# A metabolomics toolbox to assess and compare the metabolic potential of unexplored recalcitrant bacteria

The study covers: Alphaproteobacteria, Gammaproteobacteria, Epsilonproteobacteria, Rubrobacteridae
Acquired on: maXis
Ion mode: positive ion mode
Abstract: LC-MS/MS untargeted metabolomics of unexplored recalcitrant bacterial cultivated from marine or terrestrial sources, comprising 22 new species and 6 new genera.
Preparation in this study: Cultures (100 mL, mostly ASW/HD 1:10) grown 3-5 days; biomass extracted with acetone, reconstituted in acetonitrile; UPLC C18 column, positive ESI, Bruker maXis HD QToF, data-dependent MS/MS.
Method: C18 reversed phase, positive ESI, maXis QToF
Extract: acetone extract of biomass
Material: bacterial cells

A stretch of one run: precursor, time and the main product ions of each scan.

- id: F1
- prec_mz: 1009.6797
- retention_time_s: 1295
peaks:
1007.6721  27
1009.6783  1000
//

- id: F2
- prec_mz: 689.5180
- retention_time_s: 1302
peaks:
107.0493  48
131.0492  313
132.0523  37
157.0649  36
166.0186  35
174.9715  110
176.9687  63
192.0334  31
200.9873  41
227.0027  30
268.0644  31
686.9568  173
687.4614  96
687.9416  40
689.5165  1000
//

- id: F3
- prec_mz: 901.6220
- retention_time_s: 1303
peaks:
899.5648  26
900.0610  28
901.6222  1000
//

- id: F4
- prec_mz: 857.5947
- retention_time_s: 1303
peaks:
855.5413  49
856.0396  38
857.5948  1000
//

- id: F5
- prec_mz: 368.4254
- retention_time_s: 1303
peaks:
60.0803  22
368.4254  1000
//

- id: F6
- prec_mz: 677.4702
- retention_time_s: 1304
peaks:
303.3064  39
321.3147  49
338.3423  186
339.3469  63
421.2672  36
674.9318  31
675.4365  41
677.4711  1000
//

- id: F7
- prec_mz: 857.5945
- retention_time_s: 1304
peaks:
115.0872  28
855.5346  60
856.0390  36
857.5955  1000
//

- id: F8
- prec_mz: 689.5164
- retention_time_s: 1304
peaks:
131.0492  161
166.0177  32
174.9716  59
200.9869  39
686.9571  226
687.4598  147
687.9543  91
689.5162  1000
//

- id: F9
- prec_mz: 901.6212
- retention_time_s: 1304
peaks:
899.5615  46
899.6076  39
900.0647  43
901.6204  1000
//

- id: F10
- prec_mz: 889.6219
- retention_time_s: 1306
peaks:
887.6028  48
889.6216  1000
//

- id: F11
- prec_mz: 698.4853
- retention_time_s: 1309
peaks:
695.9598  15
698.4861  1000
//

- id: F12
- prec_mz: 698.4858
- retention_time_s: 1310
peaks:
698.4857  1000
//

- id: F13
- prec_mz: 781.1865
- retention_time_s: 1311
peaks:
778.5721  70
781.1862  1000
//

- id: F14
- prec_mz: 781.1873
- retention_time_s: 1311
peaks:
778.5726  77
781.1859  1000
//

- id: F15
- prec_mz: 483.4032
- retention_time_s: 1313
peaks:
481.3492  126
483.4018  1000
//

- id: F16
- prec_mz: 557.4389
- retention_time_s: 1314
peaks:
557.3665  143
557.4387  1000
557.8671  77
//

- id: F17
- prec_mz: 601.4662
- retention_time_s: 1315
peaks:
601.3923  266
601.4648  1000
601.8934  204
//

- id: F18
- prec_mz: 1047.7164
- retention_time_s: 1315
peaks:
1047.7155  1000
//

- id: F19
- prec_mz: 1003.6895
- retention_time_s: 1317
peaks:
721.4342  15
1003.6902  1000
//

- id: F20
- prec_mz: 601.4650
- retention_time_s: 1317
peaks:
309.2796  25
598.9028  33
599.4508  37
601.4650  1000
//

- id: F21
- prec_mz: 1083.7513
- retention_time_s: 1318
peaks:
171.1379  10
309.2804  15
771.5244  36
772.5244  14
801.4923  11
843.5448  20
857.5610  9
943.6326  16
957.6507  11
958.6553  12
969.6473  25
970.6533  16
983.6644  12
1081.7363  68
1083.7533  1000
//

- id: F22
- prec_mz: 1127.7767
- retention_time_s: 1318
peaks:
533.2924  14
815.5482  47
816.5544  24
845.5267  19
846.5273  11
887.5688  19
888.5744  12
987.6589  21
988.6609  13
1001.6742  26
1002.6816  11
1013.6720  34
1014.6784  30
1015.6843  9
1027.6924  15
1028.6946  9
1125.7622  125
1127.7784  1000
//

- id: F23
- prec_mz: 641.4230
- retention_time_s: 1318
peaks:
171.1383  15
309.2790  17
639.4103  10
641.4233  1000
//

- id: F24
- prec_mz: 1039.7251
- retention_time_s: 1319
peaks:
171.1395  9
309.2799  10
727.4981  21
728.4991  8
799.5172  16
800.5261  7
899.6080  7
925.6223  14
939.6413  8
1037.7096  97
1039.7250  1000
//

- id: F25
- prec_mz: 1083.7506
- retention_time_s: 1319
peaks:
309.2774  10
771.5222  46
772.5266  22
801.4939  15
843.5430  22
844.5449  15
857.5552  10
943.6301  14
944.6373  12
957.6490  25
958.6492  10
969.6502  25
970.6524  13
983.6609  11
984.6683  8
1081.7357  171
1083.7516  1000
//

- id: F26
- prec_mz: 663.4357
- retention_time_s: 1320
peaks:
309.2783  18
458.3668  9
661.4240  8
663.4366  1000
//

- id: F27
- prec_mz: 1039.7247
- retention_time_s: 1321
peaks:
309.2792  7
727.4978  21
728.5011  11
799.5178  18
800.5227  9
899.6074  10
913.6259  9
925.6273  7
1037.7095  277
1039.7253  1000
//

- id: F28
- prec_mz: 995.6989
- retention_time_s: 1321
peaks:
309.2798  10
683.4703  11
755.4909  10
993.6837  197
995.6991  1000
//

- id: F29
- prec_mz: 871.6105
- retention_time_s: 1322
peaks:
871.6107  1000
//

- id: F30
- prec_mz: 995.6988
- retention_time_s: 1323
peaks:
309.2797  8
683.4693  11
755.4871  13
993.6833  311
995.6981  1000
//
